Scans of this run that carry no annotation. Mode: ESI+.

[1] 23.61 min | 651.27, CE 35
	606.43 ... 6
	634.13 ... 100

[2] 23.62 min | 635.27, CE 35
	590.32 ... 13
	608.23 ... 9
	617.45 ... 46
	618.27 ... 100

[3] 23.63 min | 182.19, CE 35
	83.03 ... 10
	100.06 ... 100
	101.15 ... 12

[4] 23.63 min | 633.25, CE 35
	472.23 ... 5
	498.16 ... 5
	589.23 ... 10
	607.39 ... 8
	617.19 ... 100

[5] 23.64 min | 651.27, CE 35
	414.19 ... 7
	514.12 ... 7
	605.22 ... 7
	633.21 ... 100

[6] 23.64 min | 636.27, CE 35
	472.25 ... 5
	473.28 ... 4
	498.15 ... 4
	499.23 ... 4
	589.21 ... 7
	590.36 ... 14
	607.31 ... 9
	608.22 ... 12
	617.24 ... 53
	618.21 ... 100

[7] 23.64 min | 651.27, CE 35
	414.28 ... 5
	415.19 ... 5
	514.19 ... 5
	515.19 ... 5
	606.29 ... 6
	633.25 ... 26
	634.24 ... 100

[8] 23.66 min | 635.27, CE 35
	472.29 ... 5
	498.13 ... 5
	589.24 ... 13
	607.19 ... 15
	617.21 ... 100

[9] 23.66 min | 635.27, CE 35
	472.27 ... 7
	473.24 ... 5
	498.15 ... 5
	499.26 ... 4
	589.21 ... 11
	590.36 ... 18
	607.26 ... 14
	608.22 ... 18
	617.38 ... 77
	618.25 ... 100

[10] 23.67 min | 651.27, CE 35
	414.19 ... 8
	514.12 ... 10
	605.22 ... 6
	633.16 ... 100

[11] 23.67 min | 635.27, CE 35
	473.20 ... 5
	474.30 ... 5
	590.41 ... 8
	591.31 ... 15
	608.24 ... 8
	609.24 ... 18
	618.41 ... 40
	619.29 ... 100

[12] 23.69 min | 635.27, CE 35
	472.12 ... 6
	480.23 ... 4
	498.23 ... 4
	589.26 ... 14
	607.23 ... 17
	617.21 ... 100

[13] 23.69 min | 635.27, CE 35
	472.21 ... 5
	473.25 ... 6
	498.20 ... 4
	589.21 ... 8
	590.28 ... 17
	607.40 ... 15
	608.26 ... 17
	617.22 ... 47
	618.23 ... 100

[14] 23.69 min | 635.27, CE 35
	473.21 ... 6
	499.13 ... 5
	500.20 ... 4
	590.19 ... 8
	591.29 ... 17
	608.18 ... 12
	609.26 ... 19
	618.23 ... 45
	619.24 ... 100

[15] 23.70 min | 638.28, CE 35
	474.23 ... 5
	591.44 ... 7
	592.29 ... 14
	609.15 ... 10
	610.22 ... 16
	619.22 ... 35
	620.26 ... 100

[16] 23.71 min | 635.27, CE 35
	472.25 ... 5
	498.07 ... 5
	589.26 ... 11
	590.25 ... 7
	607.23 ... 13
	608.24 ... 8
	617.18 ... 100
	618.24 ... 47

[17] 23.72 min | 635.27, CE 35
	472.25 ... 6
	473.15 ... 4
	589.30 ... 8
	590.26 ... 13
	607.29 ... 12
	608.26 ... 16
	617.26 ... 50
	618.21 ... 100

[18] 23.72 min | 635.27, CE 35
	473.21 ... 4
	474.33 ... 4
	590.23 ... 6
	591.28 ... 15
	608.18 ... 8
	609.23 ... 16
	618.20 ... 34
	619.25 ... 100

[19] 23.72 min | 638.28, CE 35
	474.27 ... 7
	500.25 ... 5
	591.32 ... 9
	592.37 ... 15
	609.16 ... 12
	610.29 ... 14
	619.28 ... 65
	620.25 ... 100

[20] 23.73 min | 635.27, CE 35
	472.20 ... 5
	480.16 ... 4
	498.16 ... 5
	589.22 ... 8
	590.23 ... 6
	607.26 ... 10
	608.24 ... 5
	617.19 ... 100
	618.23 ... 51

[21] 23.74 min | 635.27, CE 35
	472.23 ... 5
	480.35 ... 4
	498.23 ... 4
	589.25 ... 5
	590.32 ... 11
	607.24 ... 8
	608.31 ... 10
	617.25 ... 57
	618.22 ... 100

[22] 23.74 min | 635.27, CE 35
	473.20 ... 4
	481.28 ... 4
	590.25 ... 6
	591.36 ... 11
	608.19 ... 7
	609.18 ... 11
	618.24 ... 49
	619.22 ... 100

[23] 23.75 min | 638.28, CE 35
	482.25 ... 4
	591.26 ... 6
	592.27 ... 13
	609.19 ... 8
	610.23 ... 13
	619.42 ... 58
	620.26 ... 100

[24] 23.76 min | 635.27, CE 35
	468.23 ... 6
	480.24 ... 5
	498.14 ... 5
	589.25 ... 7
	590.23 ... 4
	607.23 ... 7
	608.36 ... 4
	617.24 ... 100
	618.22 ... 47

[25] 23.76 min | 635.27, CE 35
	481.34 ... 4
	499.23 ... 4
	590.30 ... 8
	607.18 ... 4
	608.21 ... 8
	617.28 ... 48
	618.26 ... 100

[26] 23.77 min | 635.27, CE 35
	590.32 ... 4
	591.34 ... 12
	608.53 ... 5
	609.38 ... 8
	618.46 ... 51
	619.26 ... 100

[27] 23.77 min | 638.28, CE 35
	592.38 ... 10
	609.19 ... 4
	610.26 ... 8
	619.22 ... 35
	620.24 ... 100

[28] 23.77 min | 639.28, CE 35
	593.25 ... 11
	610.29 ... 4
	611.24 ... 8
	620.46 ... 35
	621.30 ... 100

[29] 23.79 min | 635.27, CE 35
	468.19 ... 5
	480.21 ... 6
	498.18 ... 5
	589.23 ... 7
	607.15 ... 6
	608.28 ... 4
	617.21 ... 100
	618.26 ... 52

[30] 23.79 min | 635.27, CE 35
	468.19 ... 5
	481.31 ... 4
	498.19 ... 5
	499.18 ... 4
	589.26 ... 5
	590.27 ... 7
	607.26 ... 5
	608.24 ... 7
	617.31 ... 68
	618.23 ... 100

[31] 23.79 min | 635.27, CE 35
	590.40 ... 5
	591.41 ... 9
	608.19 ... 4
	609.21 ... 8
	618.26 ... 45
	619.26 ... 100

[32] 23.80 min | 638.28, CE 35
	474.27 ... 4
	591.44 ... 5
	592.29 ... 10
	609.19 ... 7
	610.20 ... 10
	619.41 ... 65
	620.24 ... 100

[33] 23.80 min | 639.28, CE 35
	592.34 ... 4
	593.25 ... 12
	610.40 ... 4
	611.23 ... 9
	620.50 ... 39
	621.28 ... 100

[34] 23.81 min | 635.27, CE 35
	468.18 ... 4
	480.27 ... 5
	498.15 ... 5
	589.22 ... 6
	607.20 ... 6
	617.29 ... 100
	618.26 ... 50

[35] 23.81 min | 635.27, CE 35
	469.20 ... 4
	473.25 ... 4
	481.30 ... 5
	589.26 ... 5
	590.21 ... 11
	607.29 ... 6
	608.30 ... 8
	617.40 ... 65
	618.26 ... 100

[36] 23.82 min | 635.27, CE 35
	499.22 ... 4
	590.36 ... 7
	591.34 ... 10
	608.20 ... 6
	609.19 ... 10
	618.22 ... 52
	619.26 ... 100

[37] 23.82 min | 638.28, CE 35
	591.43 ... 6
	592.37 ... 12
	609.44 ... 8
	610.28 ... 9
	619.25 ... 40
	620.21 ... 100

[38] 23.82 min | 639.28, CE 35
	475.27 ... 5
	592.18 ... 6
	593.30 ... 15
	610.24 ... 6
	611.19 ... 13
	620.42 ... 32
	621.32 ... 100

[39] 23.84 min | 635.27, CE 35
	472.25 ... 4
	480.19 ... 5
	498.17 ... 5
	589.27 ... 9
	590.31 ... 6
	607.15 ... 9
	608.27 ... 5
	617.24 ... 100
	618.25 ... 48

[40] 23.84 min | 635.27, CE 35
	472.24 ... 4
	473.17 ... 6
	481.35 ... 4
	499.08 ... 4
	589.42 ... 6
	590.28 ... 12
	607.28 ... 7
	608.24 ... 13
	617.39 ... 52
	618.28 ... 100

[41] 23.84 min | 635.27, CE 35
	473.23 ... 5
	474.20 ... 4
	499.23 ... 4
	590.52 ... 10
	591.30 ... 13
	608.18 ... 8
	609.32 ... 12
	618.25 ... 43
	619.23 ... 100

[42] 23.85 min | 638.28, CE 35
	473.25 ... 5
	474.25 ... 6
	500.21 ... 4
	591.32 ... 8
	592.36 ... 22
	609.38 ... 11
	610.34 ... 16
	619.43 ... 62
	620.27 ... 100

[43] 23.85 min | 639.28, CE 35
	474.26 ... 4
	592.22 ... 6
	593.36 ... 17
	610.47 ... 7
	611.22 ... 12
	620.32 ... 24
	621.24 ... 100

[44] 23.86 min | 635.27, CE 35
	472.24 ... 8
	480.14 ... 4
	498.21 ... 5
	589.22 ... 13
	590.30 ... 8
	607.22 ... 11
	608.29 ... 5
	617.22 ... 100
	618.27 ... 45

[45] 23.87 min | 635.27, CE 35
	472.24 ... 7
	473.14 ... 8
	481.32 ... 4
	498.18 ... 4
	499.13 ... 5
	589.22 ... 10
	590.30 ... 17
	607.18 ... 10
	608.20 ... 18
	617.37 ... 62
	618.28 ... 100

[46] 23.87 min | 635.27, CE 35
	473.20 ... 6
	474.29 ... 5
	590.43 ... 9
	591.30 ... 18
	608.17 ... 8
	609.23 ... 17
	618.25 ... 28
	619.28 ... 100

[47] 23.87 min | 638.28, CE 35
	473.15 ... 4
	474.23 ... 7
	591.24 ... 7
	592.29 ... 20
	609.41 ... 11
	610.33 ... 16
	619.23 ... 34
	620.20 ... 100

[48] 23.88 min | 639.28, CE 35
	474.23 ... 5
	475.23 ... 6
	592.45 ... 9
	593.30 ... 20
	610.37 ... 8
	611.25 ... 18
	620.41 ... 28
	621.24 ... 100

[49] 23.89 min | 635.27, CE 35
	472.19 ... 9
	498.11 ... 4
	589.19 ... 12
	590.27 ... 11
	607.20 ... 15
	608.17 ... 8
	617.21 ... 100
	618.23 ... 43

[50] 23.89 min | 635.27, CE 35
	472.24 ... 9
	473.23 ... 8
	498.24 ... 4
	589.35 ... 11
	590.39 ... 18
	607.16 ... 12
	608.30 ... 19
	617.21 ... 45
	618.20 ... 100

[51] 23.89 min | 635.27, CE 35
	455.25 ... 5
	472.22 ... 5
	473.23 ... 9
	474.28 ... 7
	499.21 ... 5
	590.30 ... 15
	591.29 ... 22
	608.13 ... 17
	609.21 ... 21
	618.18 ... 57
	619.24 ... 100

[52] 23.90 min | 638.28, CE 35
	456.29 ... 4
	473.15 ... 6
	474.19 ... 8
	475.37 ... 4
	500.17 ... 4
	591.19 ... 16
	592.24 ... 22
	609.16 ... 18
	610.18 ... 18
	619.25 ... 54
	620.21 ... 100

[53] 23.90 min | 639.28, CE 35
	473.23 ... 4
	474.22 ... 7
	475.19 ... 8
	592.50 ... 13
	593.30 ... 18
	610.37 ... 16
	611.24 ... 15
	620.16 ... 39
	621.23 ... 100

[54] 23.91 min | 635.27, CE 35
	472.22 ... 10
	498.12 ... 5
	589.24 ... 14
	590.30 ... 11
	607.26 ... 16
	608.19 ... 9
	617.24 ... 100
	618.23 ... 44

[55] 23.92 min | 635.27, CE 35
	454.36 ... 5
	455.27 ... 6
	472.23 ... 11
	473.24 ... 9
	498.17 ... 5
	589.23 ... 14
	590.34 ... 24
	607.22 ... 16
	608.25 ... 26
	617.41 ... 75
	618.25 ... 100

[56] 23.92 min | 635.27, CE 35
	455.28 ... 5
	472.24 ... 6
	473.20 ... 11
	474.31 ... 8
	499.23 ... 6
	590.28 ... 18
	591.25 ... 26
	608.16 ... 21
	609.19 ... 25
	618.38 ... 80
	619.26 ... 100

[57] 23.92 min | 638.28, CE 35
	473.23 ... 6
	474.31 ... 9
	475.24 ... 4
	591.32 ... 10
	592.34 ... 23
	609.20 ... 13
	610.23 ... 21
	619.20 ... 39
	620.21 ... 100

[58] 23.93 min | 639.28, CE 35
	473.25 ... 5
	474.26 ... 8
	475.26 ... 8
	592.50 ... 15
	593.32 ... 22
	610.22 ... 14
	611.23 ... 21
	620.39 ... 45
	621.30 ... 100

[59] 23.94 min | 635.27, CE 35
	454.17 ... 5
	472.24 ... 10
	498.10 ... 4
	589.25 ... 17
	590.26 ... 11
	607.18 ... 16
	608.21 ... 9
	617.26 ... 100
	618.21 ... 43

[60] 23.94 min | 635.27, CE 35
	455.26 ... 5
	472.29 ... 8
	473.17 ... 8
	499.21 ... 5
	589.41 ... 10
	590.27 ... 22
	607.18 ... 10
	608.31 ... 21
	617.33 ... 37
	618.26 ... 100

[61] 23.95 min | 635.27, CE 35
	455.29 ... 5
	472.26 ... 6
	473.25 ... 13
	474.20 ... 7
	499.14 ... 5
	590.37 ... 13
	591.34 ... 24
	608.19 ... 18
	609.18 ... 22
	618.23 ... 51
	619.25 ... 100

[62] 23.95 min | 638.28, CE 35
	472.27 ... 4
	473.23 ... 5
	474.20 ... 8
	475.31 ... 4
	591.38 ... 11
	592.37 ... 22
	609.18 ... 15
	610.18 ... 20
	619.25 ... 38
	620.22 ... 100

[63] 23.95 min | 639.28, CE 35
	474.22 ... 8
	475.24 ... 7
	592.21 ... 10
	593.30 ... 26
	610.21 ... 12
	611.16 ... 21
	620.31 ... 38
	621.23 ... 100

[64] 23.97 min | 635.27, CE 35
	454.21 ... 5
	472.25 ... 10
	473.29 ... 5
	498.17 ... 6
	589.24 ... 15
	590.24 ... 12
	607.22 ... 18
	608.16 ... 10
	617.19 ... 100
	618.22 ... 50

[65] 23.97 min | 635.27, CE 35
	454.23 ... 5
	472.25 ... 11
	473.19 ... 8
	498.19 ... 5
	499.15 ... 5
	589.27 ... 13
	590.25 ... 24
	607.22 ... 19
	608.24 ... 23
	617.23 ... 53
	618.20 ... 100

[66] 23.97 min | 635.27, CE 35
	455.24 ... 7
	471.25 ... 5
	472.25 ... 7
	473.22 ... 15
	474.31 ... 9
	499.19 ... 7
	500.19 ... 5
	590.33 ... 20
	591.24 ... 30
	607.73 ... 6
	608.33 ... 22
	609.24 ... 26
	618.36 ... 100
	619.24 ... 91

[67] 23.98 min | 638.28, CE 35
	456.29 ... 5
	473.23 ... 7
	474.26 ... 10
	475.22 ... 6
	482.33 ... 4
	500.20 ... 5
	591.28 ... 15
	592.29 ... 25
	609.24 ... 14
	610.19 ... 23
	619.21 ... 47
	620.20 ... 100

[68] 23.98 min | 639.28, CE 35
	474.19 ... 6
	475.24 ... 9
	501.18 ... 5
	592.26 ... 14
	593.29 ... 22
	610.27 ... 14
	611.15 ... 18
	620.20 ... 44
	621.22 ... 100

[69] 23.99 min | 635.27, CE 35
	454.27 ... 4
	472.23 ... 10
	473.31 ... 5
	480.25 ... 5
	498.12 ... 7
	589.27 ... 16
	590.32 ... 13
	607.20 ... 17
	608.30 ... 10
	617.23 ... 100
	618.24 ... 47

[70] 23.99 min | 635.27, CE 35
	454.25 ... 4
	455.30 ... 5
	472.22 ... 8
	473.26 ... 10
	481.32 ... 4
	498.19 ... 5
	499.13 ... 6
	589.23 ... 8
	590.23 ... 25
	607.24 ... 12
	608.22 ... 23
	617.41 ... 42
	618.27 ... 100

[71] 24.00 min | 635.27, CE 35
	455.28 ... 5
	456.23 ... 4
	472.25 ... 5
	473.22 ... 13
	474.29 ... 8
	499.20 ... 7
	500.24 ... 5
	590.41 ... 17
	591.33 ... 26
	608.12 ... 20
	609.27 ... 23
	618.23 ... 61
	619.22 ... 100

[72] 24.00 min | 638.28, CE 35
	456.25 ... 5
	472.17 ... 4
	473.24 ... 8
	474.23 ... 10
	475.29 ... 5
	500.22 ... 5
	591.28 ... 13
	592.28 ... 27
	609.36 ... 21
	610.22 ... 17
	619.23 ... 53
	620.19 ... 100

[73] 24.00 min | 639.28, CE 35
	457.19 ... 4
	473.22 ... 5
	474.23 ... 8
	475.25 ... 8
	501.20 ... 5
	591.76 ... 5
	592.55 ... 17
	593.30 ... 22
	610.24 ... 16
	611.22 ... 23
	620.24 ... 45
	621.20 ... 100

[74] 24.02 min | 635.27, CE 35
	454.25 ... 4
	472.12 ... 13
	473.24 ... 5
	480.25 ... 5
	498.20 ... 10
	589.25 ... 20
	590.35 ... 13
	607.23 ... 20
	608.19 ... 9
	617.23 ... 100
	618.19 ... 46

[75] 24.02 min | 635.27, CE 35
	454.28 ... 6
	455.29 ... 5
	472.23 ... 13
	473.25 ... 11
	480.23 ... 4
	481.33 ... 4
	498.16 ... 11
	499.30 ... 8
	589.21 ... 17
	590.33 ... 29
	607.36 ... 28
	608.26 ... 22
	617.24 ... 65
	618.24 ... 100

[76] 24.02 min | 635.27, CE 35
	455.26 ... 6
	456.27 ... 4
	472.39 ... 9
	473.28 ... 12
	474.23 ... 7
	481.22 ... 4
	499.19 ... 8
	500.24 ... 7
	590.31 ... 16
	591.31 ... 26
	608.24 ... 22
	609.19 ... 24
	618.26 ... 65
	619.23 ... 100

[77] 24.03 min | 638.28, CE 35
	473.16 ... 6
	474.27 ... 7
	475.26 ... 4
	500.23 ... 5
	591.30 ... 8
	592.30 ... 25
	609.33 ... 12
	610.28 ... 19
	619.25 ... 27
	620.21 ... 100

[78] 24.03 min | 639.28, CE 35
	474.25 ... 8
	475.21 ... 8
	476.23 ... 4
	501.16 ... 5
	592.55 ... 14
	593.31 ... 21
	610.20 ... 16
	611.24 ... 23
	620.20 ... 42
	621.25 ... 100

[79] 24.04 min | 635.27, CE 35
	454.28 ... 5
	470.13 ... 4
	472.23 ... 12
	480.18 ... 5
	498.13 ... 9
	499.22 ... 4
	589.27 ... 19
	590.28 ... 11
	607.23 ... 19
	608.28 ... 13
	617.23 ... 100
	618.21 ... 47

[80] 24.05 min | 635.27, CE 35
	454.20 ... 5
	455.25 ... 5
	472.24 ... 11
	473.21 ... 10
	480.24 ... 4
	481.22 ... 5
	498.18 ... 10
	499.17 ... 9
	589.24 ... 14
	590.23 ... 27
	607.26 ... 21
	608.25 ... 25
	617.21 ... 56
	618.20 ... 100

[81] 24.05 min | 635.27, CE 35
	472.41 ... 5
	473.24 ... 8
	474.28 ... 7
	499.15 ... 5
	500.27 ... 6
	590.40 ... 11
	591.32 ... 22
	608.20 ... 14
	609.24 ... 24
	618.24 ... 30
	619.24 ... 100

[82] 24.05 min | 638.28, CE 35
	456.37 ... 6
	472.28 ... 5
	473.18 ... 8
	474.21 ... 11
	475.28 ... 6
	500.18 ... 8
	501.19 ... 5
	591.23 ... 17
	592.23 ... 31
	608.72 ... 6
	609.32 ... 17
	610.18 ... 26
	619.39 ... 67
	620.28 ... 100

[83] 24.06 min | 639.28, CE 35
	473.20 ... 4
	474.35 ... 8
	475.26 ... 7
	476.21 ... 4
	501.17 ... 5
	592.45 ... 11
	593.29 ... 23
	609.70 ... 4
	610.45 ... 14
	611.33 ... 19
	620.22 ... 31
	621.20 ... 100

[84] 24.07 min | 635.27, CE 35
	454.14 ... 5
	470.10 ... 4
	472.24 ... 11
	473.16 ... 4
	480.20 ... 4
	498.24 ... 11
	589.33 ... 19
	590.29 ... 12
	607.16 ... 22
	608.24 ... 13
	617.24 ... 100
	618.23 ... 50

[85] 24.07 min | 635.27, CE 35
	454.27 ... 4
	455.23 ... 5
	472.26 ... 11
	473.23 ... 9
	481.30 ... 5
	498.14 ... 7
	499.22 ... 7
	589.17 ... 13
	590.25 ... 25
	607.23 ... 17
	608.18 ... 26
	617.20 ... 48
	618.23 ... 100

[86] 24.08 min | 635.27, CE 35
	472.26 ... 5
	473.16 ... 9
	474.23 ... 8
	499.24 ... 5
	500.31 ... 6
	590.15 ... 11
	591.33 ... 25
	608.50 ... 16
	609.22 ... 20
	618.20 ... 31
	619.22 ... 100

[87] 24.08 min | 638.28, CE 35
	456.24 ... 4
	473.21 ... 7
	474.24 ... 11
	475.21 ... 7
	499.45 ... 4
	500.24 ... 6
	591.28 ... 14
	592.30 ... 27
	609.23 ... 16
	610.28 ... 24
	619.24 ... 51
	620.24 ... 100

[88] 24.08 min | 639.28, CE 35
	457.29 ... 4
	473.22 ... 5
	474.22 ... 8
	475.26 ... 10
	476.27 ... 4
	501.12 ... 6
	592.51 ... 17
	593.32 ... 23
	610.44 ... 18
	611.25 ... 22
	620.44 ... 48
	621.27 ... 100

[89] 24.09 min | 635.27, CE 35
	454.15 ... 6
	472.26 ... 13
	473.25 ... 4
	480.20 ... 4
	498.16 ... 7
	589.23 ... 20
	590.23 ... 14
	607.21 ... 20
	608.23 ... 12
	617.25 ... 100
	618.20 ... 45

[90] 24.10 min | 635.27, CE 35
	454.24 ... 5
	455.30 ... 5
	472.23 ... 12
	473.23 ... 11
	498.15 ... 6
	499.19 ... 7
	589.31 ... 15
	590.27 ... 29
	607.23 ... 19
	608.23 ... 28
	617.40 ... 66
	618.29 ... 100

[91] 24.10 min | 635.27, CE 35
	455.25 ... 4
	456.37 ... 5
	472.25 ... 7
	473.33 ... 11
	474.22 ... 8
	499.25 ... 4
	500.22 ... 6
	590.29 ... 11
	591.31 ... 31
	608.31 ... 16
	609.25 ... 26
	618.42 ... 49
	619.28 ... 100

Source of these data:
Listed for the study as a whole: Physcomitrium patens, blank sample
MS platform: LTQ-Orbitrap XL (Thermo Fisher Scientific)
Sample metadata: organism: Physcomitrium patens; tissue: gametophore; strain: Gransden; treatment: 14C treatment
Data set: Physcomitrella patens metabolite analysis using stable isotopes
